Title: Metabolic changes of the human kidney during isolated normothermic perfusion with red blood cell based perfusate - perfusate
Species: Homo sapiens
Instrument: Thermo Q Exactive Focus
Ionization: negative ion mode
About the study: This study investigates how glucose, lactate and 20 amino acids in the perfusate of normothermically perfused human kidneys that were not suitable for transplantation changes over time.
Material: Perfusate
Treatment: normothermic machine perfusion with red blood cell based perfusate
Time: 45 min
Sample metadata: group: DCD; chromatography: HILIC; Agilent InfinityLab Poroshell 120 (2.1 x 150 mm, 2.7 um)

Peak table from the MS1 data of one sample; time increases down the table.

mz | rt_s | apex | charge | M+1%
582.000 | 743 | 6.6e4 | - | -
434.839 | 743 | 6.6e4 | - | -
272.063 | 743 | 5.5e4 | - | -
681.967 | 743 | 5.3e4 | - | -
274.960 | 743 | 4.9e4 | - | -
422.861 | 743 | 4.5e4 | - | -
253.217 | 743 | 4.1e4 | - | -
293.925 | 743 | 3.6e4 | - | -
175.020 | 743 | 2.6e5 | - | -
220.944 | 743 | 2.5e5 | - | -
570.847 | 743 | 2.2e5 | - | -
175.015 | 743 | 1.5e5 | - | -
630.784 | 743 | 1.2e5 | - | -
414.874 | 743 | 1.1e5 | - | -
496.877 | 743 | 5.5e4 | - | -
314.889 | 743 | 5.0e4 | - | -
137.035 | 743 | 4.7e4 | - | -
414.086 | 743 | 3.2e4 | - | -
174.893 | 744 | 3.0e5 | - | -
264.953 | 744 | 5.2e4 | - | -
306.981 | 744 | 4.4e4 | - | -
76.970 | 744 | 4.1e4 | - | -
374.906 | 744 | 1.5e5 | - | -
240.992 | 744 | 1.4e5 | - | -
240.973 | 744 | 1.3e5 | - | -
466.058 | 744 | 1.1e5 | - | -
356.889 | 744 | 1.1e5 | - | -
424.853 | 744 | 1.0e5 | - | -
454.821 | 744 | 8.0e4 | - | -
288.082 | 744 | 4.2e4 | - | -
221.104 | 744 | 4.0e4 | - | -
603.982 | 744 | 4.0e4 | - | -
274.887 | 744 | 2.2e5 | - | -
652.766 | 744 | 1.2e5 | - | -
596.845 | 744 | 1.0e5 | - | -
286.916 | 744 | 9.9e4 | - | -
76.979 | 744 | 8.5e4 | - | -
526.078 | 744 | 6.2e4 | - | -
138.019 | 744 | 6.1e4 | - | -
219.175 | 744 | 4.6e4 | - | -
197.986 | 744 | 4.0e4 | - | -
242.944 | 745 | 2.2e5 | - | -
614.811 | 745 | 2.1e5 | - | -
178.927 | 745 | 1.2e5 | - | -
420.882 | 745 | 1.1e5 | - | -
322.994 | 745 | 1.0e5 | - | -
435.844 | 745 | 6.0e4 | - | -
502.884 | 745 | 5.1e4 | - | -
703.949 | 745 | 4.6e4 | - | -
351.011 | 745 | 4.0e4 | - | -
592.829 | 745 | 2.2e5 | - | -
280.984 | 745 | 6.2e4 | - | -
143.999 | 745 | 7.6e4 | - | -
184.994 | 745 | 6.1e4 | - | -
380.876 | 745 | 5.6e4 | - | -
234.912 | 745 | 3.3e4 | - | -
281.248 | 746 | 6.5e4 | - | -
536.825 | 746 | 7.9e4 | - | -
472.066 | 746 | 4.4e4 | - | -
175.020 | 746 | 2.8e5 | - | -
306.902 | 746 | 1.6e5 | - | -
485.002 | 746 | 1.3e5 | - | -
384.950 | 746 | 8.6e4 | - | -
232.915 | 746 | 6.0e4 | - | -
480.903 | 747 | 1.9e5 | - | -
442.991 | 747 | 1.5e5 | - | -
162.978 | 747 | 7.8e4 | - | -
644.907 | 747 | 6.2e4 | - | -
96.977 | 747 | 5.9e4 | - | -
678.847 | 747 | 4.3e4 | - | -
154.062 | 747 | 2.5e5 | - | -
562.906 | 747 | 1.4e5 | - | -
636.793 | 748 | 2.4e5 | - | -
157.005 | 748 | 8.1e4 | - | -
134.973 | 748 | 6.7e4 | - | -
279.989 | 748 | 6.2e4 | - | -
584.887 | 748 | 6.1e4 | - | -
217.003 | 748 | 5.9e4 | - | -
119.070 | 748 | 5.3e4 | - | -
508.963 | 748 | 8.5e4 | - | -
478.840 | 748 | 6.1e4 | - | -
142.245 | 748 | 5.3e4 | - | -
548.060 | 748 | 5.1e4 | - | -
97.026 | 748 | 4.4e4 | - | -
468.859 | 748 | 3.6e4 | - | -
404.003 | 748 | 8.1e4 | - | -
137.036 | 748 | 7.6e4 | - | -
386.885 | 748 | 7.1e4 | - | -
279.066 | 748 | 4.9e4 | - | -
302.947 | 748 | 1.3e5 | - | -
540.924 | 748 | 1.1e5 | - | -
149.072 | 748 | 9.4e4 | - | -
590.966 | 748 | 6.0e4 | - | -
254.371 | 748 | 5.2e4 | - | -
293.175 | 748 | 4.9e4 | - | -
258.963 | 749 | 1.9e5 | - | -
115.076 | 749 | 7.4e4 | - | -
494.969 | 749 | 7.0e4 | - | -
422.861 | 749 | 5.9e4 | - | -
278.816 | 749 | 5.3e4 | - | -
466.953 | 749 | 4.6e4 | - | -
205.160 | 749 | 4.3e4 | - | -
125.900 | 749 | 3.5e4 | - | -
88.040 | 749 | 4.9e4 | - | -
171.139 | 749 | 1.4e5 | - | -
282.957 | 749 | 1.1e5 | - | -
139.804 | 749 | 6.7e4 | - | -
177.983 | 749 | 6.1e4 | - | -
618.826 | 749 | 5.7e4 | - | -
658.773 | 750 | 7.3e4 | - | -
460.829 | 750 | 7.2e4 | - | -
298.905 | 750 | 5.7e4 | - | -
364.960 | 750 | 5.6e4 | - | -
292.010 | 750 | 3.9e4 | - | -
166.993 | 750 | 2.6e5 | - | -
426.961 | 750 | 1.6e5 | - | -
301.926 | 750 | 1.3e5 | - | -
451.889 | 750 | 1.3e5 | - | -
123.021 | 750 | 7.7e4 | - | -
500.874 | 750 | 6.8e4 | - | -
127.996 | 750 | 6.6e4 | - | -
354.891 | 750 | 5.5e4 | - | -
396.910 | 750 | 4.8e4 | - | -
358.106 | 750 | 4.6e4 | - | -
99.032 | 750 | 3.4e4 | - | -
566.027 | 750 | 1.6e5 | - | -
159.102 | 750 | 1.1e5 | - | -
766.855 | 750 | 9.6e4 | - | -
439.106 | 750 | 8.2e4 | - | -
450.913 | 750 | 5.3e4 | - | -
222.930 | 751 | 6.6e4 | - | -
254.897 | 751 | 6.3e4 | - | -
228.004 | 751 | 5.6e4 | - | -
111.020 | 751 | 3.8e4 | - | -
143.999 | 751 | 9.1e4 | - | -
181.071 | 751 | 8.2e4 | - | -
119.000 | 751 | 5.6e4 | - | -
82.003 | 751 | 1.6e5 | - | -
192.911 | 751 | 9.6e4 | - | -
145.970 | 751 | 8.4e4 | - | -
280.968 | 751 | 7.1e4 | - | -
548.911 | 751 | 7.0e4 | - | -
232.965 | 752 | 1.4e5 | - | -
84.009 | 752 | 1.1e5 | - | -
417.869 | 752 | 9.5e4 | - | -
542.832 | 752 | 9.0e4 | - | -
392.937 | 752 | 4.9e4 | - | -
602.853 | 752 | 2.6e5 | - | -
329.987 | 752 | 1.8e5 | - | -
369.084 | 752 | 1.6e5 | - | -
411.990 | 752 | 1.5e5 | - | -
383.929 | 752 | 1.4e5 | - | -
410.887 | 752 | 1.0e5 | - | -
710.936 | 752 | 9.7e4 | - | -
511.108 | 752 | 5.0e4 | - | -
628.934 | 752 | 2.7e5 | 1 | 22
384.905 | 752 | 2.7e5 | - | -
509.021 | 752 | 2.5e5 | - | -
260.975 | 752 | 1.7e5 | - | -
412.966 | 752 | 1.2e5 | - | -
547.935 | 752 | 9.2e4 | - | -
138.019 | 752 | 9.0e4 | - | -
499.872 | 752 | 8.2e4 | - | -
533.089 | 752 | 7.9e4 | - | -
248.057 | 752 | 7.7e4 | - | -
472.066 | 752 | 7.2e4 | - | -
592.107 | 752 | 6.8e4 | - | -
415.963 | 752 | 6.3e4 | - | -
614.984 | 752 | 5.7e4 | - | -
281.248 | 752 | 5.1e4 | - | -
224.165 | 752 | 4.1e4 | - | -
288.082 | 752 | 3.9e4 | - | -
195.905 | 753 | 2.8e5 | - | -
160.935 | 753 | 1.4e5 | - | -
103.040 | 753 | 1.3e5 | - | -
159.939 | 753 | 1.3e5 | - | -
118.927 | 753 | 1.2e5 | - | -
147.066 | 753 | 1.2e5 | - | -
362.897 | 753 | 1.1e5 | - | -
134.973 | 753 | 8.4e4 | - | -
76.979 | 753 | 7.6e4 | - | -
738.996 | 753 | 7.6e4 | - | -
113.993 | 753 | 6.7e4 | - | -
224.096 | 753 | 6.2e4 | - | -
369.979 | 753 | 6.2e4 | - | -
368.910 | 753 | 6.1e4 | - | -
436.926 | 753 | 5.6e4 | - | -
90.028 | 753 | 5.6e4 | - | -
322.994 | 753 | 4.6e4 | - | -
149.072 | 753 | 1.1e5 | - | -
196.864 | 753 | 1.1e5 | - | -
173.957 | 753 | 1.1e5 | - | -
492.890 | 753 | 1.0e5 | - | -
670.010 | 753 | 9.5e4 | - | -
380.876 | 753 | 7.5e4 | - | -
460.829 | 753 | 7.1e4 | - | -
475.919 | 753 | 5.3e4 | - | -
100.009 | 753 | 2.3e5 | - | -
128.004 | 753 | 1.6e5 | - | -
222.931 | 753 | 8.1e4 | - | -
384.930 | 753 | 7.7e4 | - | -
142.245 | 753 | 7.6e4 | - | -
493.993 | 753 | 7.4e4 | - | -
119.000 | 753 | 5.1e4 | - | -
463.043 | 753 | 4.8e4 | - | -
272.063 | 753 | 3.9e4 | - | -
438.848 | 754 | 2.6e5 | - | -
114.934 | 754 | 2.4e5 | - | -
154.947 | 754 | 1.7e5 | - | -
101.024 | 754 | 1.4e5 | - | -
488.890 | 754 | 1.3e5 | - | -
151.051 | 754 | 1.2e5 | - | -
265.016 | 754 | 1.0e5 | - | -
462.879 | 754 | 9.4e4 | - | -
575.996 | 754 | 7.6e4 | - | -
157.005 | 754 | 7.5e4 | - | -
466.908 | 754 | 6.9e4 | - | -
591.023 | 754 | 6.0e4 | - | -
241.217 | 754 | 5.5e4 | - | -
418.893 | 754 | 5.4e4 | - | -
94.990 | 754 | 5.1e4 | - | -
205.159 | 754 | 5.0e4 | - | -
706.836 | 754 | 4.8e4 | - | -
567.005 | 754 | 4.6e4 | - | -
551.031 | 754 | 3.0e5 | 1 | 17
362.923 | 754 | 2.4e5 | - | -
662.873 | 754 | 1.7e5 | - | -
95.980 | 754 | 1.4e5 | - | -
330.999 | 754 | 1.3e5 | - | -
430.098 | 754 | 1.3e5 | - | -
718.793 | 754 | 8.0e4 | - | -
624.835 | 754 | 7.9e4 | - | -
630.913 | 754 | 6.7e4 | - | -
396.910 | 754 | 5.0e4 | - | -
260.998 | 754 | 4.2e4 | - | -
125.993 | 754 | 4.1e4 | - | -
427.857 | 754 | 1.4e5 | - | -
633.033 | 754 | 1.2e5 | - | -
684.854 | 754 | 1.2e5 | - | -
169.011 | 754 | 8.3e4 | - | -
428.931 | 754 | 7.8e4 | - | -
494.969 | 754 | 7.7e4 | - | -
652.895 | 754 | 7.6e4 | - | -
131.071 | 754 | 4.3e4 | - | -
362.948 | 755 | 1.7e5 | - | -
568.914 | 755 | 1.6e5 | - | -
124.001 | 755 | 1.5e5 | - | -
532.982 | 755 | 1.4e5 | - | -
364.876 | 755 | 1.1e5 | - | -
356.918 | 755 | 1.1e5 | - | -
157.087 | 755 | 1.0e5 | - | -
418.870 | 755 | 8.6e4 | - | -
96.977 | 755 | 8.5e4 | - | -
217.003 | 755 | 7.0e4 | - | -
364.960 | 755 | 6.9e4 | - | -
287.977 | 755 | 6.7e4 | - | -
244.961 | 755 | 5.2e4 | - | -
118.969 | 755 | 4.6e4 | - | -
456.965 | 755 | 4.0e4 | - | -
486.911 | 755 | 2.4e5 | - | -
434.948 | 755 | 1.9e5 | - | -
614.089 | 755 | 1.4e5 | - | -
314.968 | 755 | 1.3e5 | - | -
393.918 | 755 | 1.1e5 | - | -
525.953 | 755 | 1.1e5 | - | -
162.978 | 755 | 8.6e4 | - | -
389.005 | 755 | 8.6e4 | - | -
471.008 | 755 | 8.6e4 | - | -
407.947 | 755 | 8.6e4 | - | -
302.927 | 755 | 7.8e4 | - | -
455.013 | 755 | 7.1e4 | - | -
452.064 | 755 | 6.1e4 | - | -
576.971 | 755 | 5.8e4 | - | -
183.013 | 755 | 1.8e5 | - | -
232.979 | 755 | 1.8e5 | - | -
373.010 | 755 | 1.6e5 | - | -
606.952 | 755 | 1.5e5 | - | -
656.994 | 755 | 1.3e5 | - | -
650.915 | 755 | 1.1e5 | - | -
196.865 | 755 | 1.1e5 | - | -
101.010 | 755 | 7.3e4 | - | -
598.953 | 755 | 7.0e4 | - | -
76.970 | 755 | 6.8e4 | - | -
581.875 | 755 | 4.7e4 | - | -
272.922 | 755 | 3.8e4 | - | -
440.898 | 756 | 1.2e5 | - | -
143.999 | 756 | 1.0e5 | - | -
347.019 | 756 | 8.1e4 | - | -
124.040 | 756 | 6.4e4 | - | -
430.849 | 756 | 4.9e4 | - | -
141.052 | 756 | 1.6e5 | - | -
330.989 | 756 | 1.2e5 | - | -
553.010 | 756 | 1.1e5 | - | -
434.919 | 756 | 6.5e4 | - | -
281.248 | 756 | 5.3e4 | - | -
526.902 | 756 | 4.2e4 | - | -
143.991 | 756 | 2.4e5 | - | -
96.976 | 756 | 1.4e5 | - | -
423.928 | 756 | 9.0e4 | - | -
396.971 | 756 | 7.0e4 | - | -
98.980 | 756 | 3.5e4 | - | -
346.928 | 757 | 1.7e5 | - | -
330.963 | 757 | 1.0e5 | - | -
171.027 | 757 | 9.5e4 | - | -
171.986 | 757 | 8.1e4 | - | -
575.996 | 757 | 4.1e4 | - | -
516.923 | 757 | 3.4e4 | - | -
248.996 | 757 | 1.8e5 | - | -
78.956 | 757 | 9.5e4 | - | -
478.841 | 757 | 7.5e4 | - | -
508.963 | 757 | 5.5e4 | - | -
116.972 | 757 | 1.1e5 | - | -
624.834 | 757 | 6.9e4 | - | -
629.937 | 757 | 4.4e4 | - | -
138.019 | 758 | 7.2e4 | - | -
188.059 | 758 | 7.0e4 | - | -
436.927 | 758 | 5.5e4 | - | -
88.012 | 758 | 5.0e4 | - | -
224.096 | 758 | 5.0e4 | - | -
506.006 | 758 | 1.5e5 | - | -
516.951 | 758 | 1.3e5 | - | -
370.077 | 758 | 1.0e5 | - | -
286.907 | 758 | 9.9e4 | - | -
196.864 | 758 | 9.4e4 | - | -
392.937 | 758 | 7.1e4 | - | -
384.950 | 758 | 5.9e4 | - | -
474.940 | 758 | 5.4e4 | - | -
88.040 | 758 | 5.3e4 | - | -
510.106 | 758 | 2.3e5 | - | -
141.053 | 758 | 1.7e5 | - | -
140.982 | 758 | 1.5e5 | - | -
84.991 | 758 | 1.1e5 | - | -
147.029 | 758 | 9.5e4 | - | -
97.026 | 758 | 7.5e4 | - | -
222.933 | 758 | 6.1e4 | - | -
272.883 | 758 | 6.0e4 | - | -
311.085 | 758 | 5.8e4 | - | -
410.887 | 758 | 5.1e4 | - | -
272.958 | 758 | 4.2e4 | - | -
278.816 | 758 | 4.1e4 | - | -
465.933 | 758 | 1.2e5 | - | -
448.949 | 758 | 7.6e4 | - | -
227.101 | 758 | 6.9e4 | - | -
412.991 | 758 | 6.8e4 | - | -
237.035 | 758 | 6.3e4 | - | -
279.066 | 758 | 5.3e4 | - | -
137.036 | 759 | 8.0e4 | - | -
522.830 | 759 | 7.6e4 | - | -
492.890 | 759 | 6.7e4 | - | -
131.071 | 759 | 3.9e4 | - | -
369.980 | 759 | 5.4e4 | - | -
247.984 | 759 | 2.6e5 | - | -
119.000 | 759 | 5.7e4 | - | -
396.910 | 759 | 5.2e4 | - | -
116.035 | 759 | 4.4e4 | - | -
615.091 | 759 | 3.9e4 | - | -
111.020 | 759 | 3.5e4 | - | -
503.881 | 760 | 8.2e4 | - | -
407.948 | 760 | 7.1e4 | - | -
162.978 | 760 | 6.8e4 | - | -
658.773 | 760 | 6.6e4 | - | -
364.902 | 760 | 6.3e4 | - | -
147.946 | 760 | 5.4e4 | - | -
245.015 | 760 | 5.1e4 | - | -
173.072 | 760 | 4.2e4 | - | -
310.934 | 760 | 1.2e5 | - | -
570.893 | 760 | 1.0e5 | - | -
159.077 | 760 | 1.0e5 | - | -
511.108 | 760 | 5.5e4 | - | -
254.960 | 760 | 3.5e4 | - | -
174.896 | 760 | 2.0e5 | - | -
138.019 | 760 | 7.1e4 | - | -
219.175 | 760 | 6.4e4 | - | -
493.993 | 760 | 5.5e4 | - | -
451.983 | 760 | 4.5e4 | - | -
82.003 | 761 | 1.8e5 | - | -
588.008 | 761 | 1.6e5 | - | -
652.895 | 761 | 6.1e4 | - | -
321.999 | 761 | 3.9e4 | - | -
140.980 | 761 | 1.0e5 | - | -
460.829 | 761 | 8.0e4 | - | -
547.936 | 761 | 5.3e4 | - | -
534.066 | 761 | 4.5e4 | - | -
393.917 | 761 | 4.0e4 | - | -
248.960 | 761 | 1.1e5 | - | -
196.865 | 761 | 9.0e4 | - | -
76.979 | 761 | 6.7e4 | - | -
139.804 | 761 | 6.2e4 | - | -
217.003 | 761 | 5.5e4 | - | -
336.890 | 761 | 5.4e4 | - | -
366.945 | 761 | 4.4e4 | - | -
119.947 | 761 | 4.0e4 | - | -
99.032 | 761 | 3.7e4 | - | -
324.884 | 762 | 2.6e5 | - | -
390.063 | 762 | 8.4e4 | - | -
446.880 | 762 | 8.4e4 | - | -
260.998 | 762 | 3.3e4 | - | -
342.894 | 762 | 8.4e4 | - | -
472.066 | 762 | 6.7e4 | - | -
190.955 | 762 | 5.7e4 | - | -
